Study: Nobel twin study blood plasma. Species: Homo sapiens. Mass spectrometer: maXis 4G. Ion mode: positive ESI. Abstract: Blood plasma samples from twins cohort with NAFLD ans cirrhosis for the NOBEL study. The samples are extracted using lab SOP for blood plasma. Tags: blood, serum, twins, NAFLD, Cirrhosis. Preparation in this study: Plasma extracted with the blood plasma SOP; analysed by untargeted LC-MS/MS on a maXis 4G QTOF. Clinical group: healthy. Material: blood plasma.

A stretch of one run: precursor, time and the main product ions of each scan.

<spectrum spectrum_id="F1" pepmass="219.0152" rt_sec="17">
<mzs>219.012 177.053 162.041 161.008 160.031 150.968 143.109 90.972 85.025 82.940</mzs>
<intensities>16 16 93 20 59 24 23 100 40 40</intensities>
</spectrum>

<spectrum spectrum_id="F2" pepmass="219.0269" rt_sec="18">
<mzs>203.050 177.065 172.092 162.050 160.031 159.065 107.003 104.114 85.029 84.041</mzs>
<intensities>30 15 23 45 13 53 18 14 100 22</intensities>
</spectrum>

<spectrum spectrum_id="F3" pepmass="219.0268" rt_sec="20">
<mzs>162.053 159.069 156.065 152.939 130.118 126.058 95.084 85.120 85.027 84.046</mzs>
<intensities>100 56 36 23 28 26 31 25 55 27</intensities>
</spectrum>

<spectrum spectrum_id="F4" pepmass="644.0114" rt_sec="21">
<mzs>644.011 234.982 233.054 226.044 203.054 191.041 176.068 164.920 162.050 135.004</mzs>
<intensities>100 3 2 3 12 6 5 5 5 5</intensities>
</spectrum>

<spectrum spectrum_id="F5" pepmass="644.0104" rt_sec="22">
<mzs>644.012 403.038 310.877 234.981 203.053 194.020 176.063 169.054 164.921 135.003</mzs>
<intensities>100 2 2 2 12 2 4 2 8 9</intensities>
</spectrum>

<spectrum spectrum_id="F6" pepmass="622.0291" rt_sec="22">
<mzs>622.030 540.010 477.989 413.979 393.972 269.938 245.937 243.936 225.931 203.056</mzs>
<intensities>100 10 5 4 4 4 3 3 4 3</intensities>
</spectrum>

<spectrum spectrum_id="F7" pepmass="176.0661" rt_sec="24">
<mzs>176.067 159.076 159.017 158.975 146.943 130.099 118.081 113.074 113.007 96.045</mzs>
<intensities>100 31 9 11 6 19 5 6 5 5</intensities>
</spectrum>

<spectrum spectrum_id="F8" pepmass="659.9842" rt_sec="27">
<mzs>659.987 374.731 266.890 203.052 196.868 191.038 176.067 176.034 164.923 135.002</mzs>
<intensities>25 23 18 100 17 24 63 18 23 25</intensities>
</spectrum>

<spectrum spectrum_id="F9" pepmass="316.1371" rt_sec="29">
<mzs>316.139 272.152 203.057 196.094 188.064 164.926 149.020 143.032 135.002 80.948</mzs>
<intensities>100 7 9 25 7 9 22 8 7 19</intensities>
</spectrum>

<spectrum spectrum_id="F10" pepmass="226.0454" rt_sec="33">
<mzs>226.046 206.067 164.922 158.978 146.059 145.945 132.968 120.082 115.021 110.064</mzs>
<intensities>100 5 6 7 6 5 5 22 7 6</intensities>
</spectrum>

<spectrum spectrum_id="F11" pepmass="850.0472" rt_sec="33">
<mzs>850.049 809.016 808.003 543.963 257.979 248.919 226.045 203.055 176.067 154.082</mzs>
<intensities>12 14 100 9 10 10 9 12 10 9</intensities>
</spectrum>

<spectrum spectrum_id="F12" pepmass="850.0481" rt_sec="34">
<mzs>850.060 809.001 807.999 675.978 505.064 290.926 246.917 226.030 210.056 203.054</mzs>
<intensities>17 16 100 12 10 7 9 9 12 18</intensities>
</spectrum>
